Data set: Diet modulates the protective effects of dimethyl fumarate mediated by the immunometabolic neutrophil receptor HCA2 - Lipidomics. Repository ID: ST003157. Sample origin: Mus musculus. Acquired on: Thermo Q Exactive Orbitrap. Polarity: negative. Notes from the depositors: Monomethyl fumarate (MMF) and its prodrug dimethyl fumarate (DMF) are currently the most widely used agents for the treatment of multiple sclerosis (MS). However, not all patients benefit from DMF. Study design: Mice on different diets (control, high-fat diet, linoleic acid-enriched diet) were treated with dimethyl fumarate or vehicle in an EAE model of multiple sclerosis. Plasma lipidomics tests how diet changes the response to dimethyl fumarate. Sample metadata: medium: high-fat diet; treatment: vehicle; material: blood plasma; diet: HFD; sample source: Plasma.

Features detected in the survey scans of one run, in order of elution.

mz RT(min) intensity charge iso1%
640.5695 12.01 1.5e5 - -
1672.1947 12.01 1.2e5 1 68
1740.1791 12.01 1.1e5 - -
1680.2268 12.01 1.1e5 1 103
1748.2117 12.01 1.1e5 - -
1750.2001 12.01 9.4e4 - -
804.6145 12.01 8.5e4 - -
916.6462 12.01 7.6e4 - -
1916.1369 12.01 5.4e4 - -
1059.5623 12.01 5.2e4 - -
858.5854 12.06 6.5e5 1 62
926.5706 12.06 5.4e5 1 56
1004.5856 12.06 5.3e5 1 58
808.5871 12.06 4.8e5 1 48
674.5154 12.06 1.6e5 1 42
815.6328 12.06 1.5e5 - -
820.5522 12.06 1.1e5 - -
1534.8633 12.06 1.0e5 1 83
1816.1949 12.06 9.2e4 1 108
780.5663 12.06 8.2e4 1 63
1886.1772 12.06 8.0e4 - -
1614.2083 12.06 6.9e4 1 108
1954.1626 12.06 6.7e4 - -
1884.1872 12.06 6.4e4 - -
1809.1504 12.06 5.5e4 - -
984.5284 12.06 5.3e4 - -
994.5569 12.10 3.9e5 1 64
1072.5730 12.10 3.5e5 1 58
1062.5436 12.10 2.7e5 1 53
1140.5616 12.10 2.1e5 1 70
1130.5297 12.10 1.8e5 1 63
905.6789 12.10 1.7e5 1 59
1208.5494 12.10 1.4e5 1 52
1264.5326 12.10 1.3e5 1 58
1198.5183 12.10 1.2e5 1 62
1103.5457 12.10 1.1e5 - -
740.6078 12.10 9.1e4 - -
1276.5373 12.10 8.2e4 - -
1332.5197 12.10 8.1e4 - -
1266.5031 12.10 7.6e4 1 85
871.6589 12.10 5.6e4 - -
916.5437 12.10 5.5e4 - -
1400.5098 12.10 5.3e4 - -
1052.5266 12.10 5.1e4 - -
860.5460 12.15 5.0e5 1 59
1170.5309 12.15 1.2e5 1 52
772.6338 12.15 1.1e5 1 51
1238.5181 12.15 8.6e4 - -
1126.5470 12.15 6.9e4 1 47
725.5606 12.15 5.5e4 - -
890.5878 12.15 5.0e4 - -
1194.5344 12.15 4.6e4 - -
1011.5491 12.15 4.2e4 - -
768.5579 12.19 6.0e5 1 47
928.5336 12.19 2.7e5 1 58
996.5207 12.19 2.2e5 1 59
768.5197 12.19 2.1e5 1 44
1064.5064 12.19 1.2e5 1 68
885.6042 12.19 8.1e4 - -
730.5436 12.19 7.5e4 - -
1133.4939 12.19 5.5e4 - -
1021.5783 12.19 4.6e4 - -
912.5388 12.23 7.5e5 1 49
980.5267 12.23 5.7e5 1 54
1048.5140 12.23 3.8e5 1 45
1116.5013 12.23 2.2e5 1 67
1184.4890 12.23 1.5e5 - -
952.5876 12.23 7.7e4 1 69
520.9116 12.23 7.6e4 - -
588.8998 12.23 7.6e4 - -
757.5978 12.23 4.6e4 - -
866.6310 12.28 6.7e5 1 57
902.5595 12.28 1.5e5 1 62
738.5106 12.28 1.5e5 - -
956.6781 12.28 1.3e5 - -
934.6183 12.28 1.1e5 - -
854.5566 12.28 9.1e4 - -
970.5507 12.28 8.6e4 1 62
1038.5388 12.28 7.6e4 - -
786.5674 12.33 7.7e5 1 47
814.5998 12.33 4.2e5 1 61
1184.5480 12.33 1.7e5 - -
1117.5657 12.33 1.5e5 - -
1112.5629 12.33 1.3e5 1 54
1045.5808 12.33 1.1e5 - -
1252.5358 12.33 1.1e5 - -
1180.5515 12.33 8.3e4 - -
938.5400 12.33 4.3e4 - -
908.6023 12.38 6.8e5 1 54
976.5902 12.38 3.3e5 1 61
1550.1535 12.38 3.2e5 1 91
726.5466 12.38 2.9e5 - -
1522.9021 12.38 2.5e5 1 76
844.6940 12.38 1.0e5 - -
1916.1867 12.38 9.6e4 - -
1678.2383 12.38 9.5e4 1 87
861.5985 12.38 9.1e4 - -
1708.2147 12.38 8.2e4 1 93
944.4795 12.38 8.1e4 - -
1712.2124 12.38 7.3e4 - -
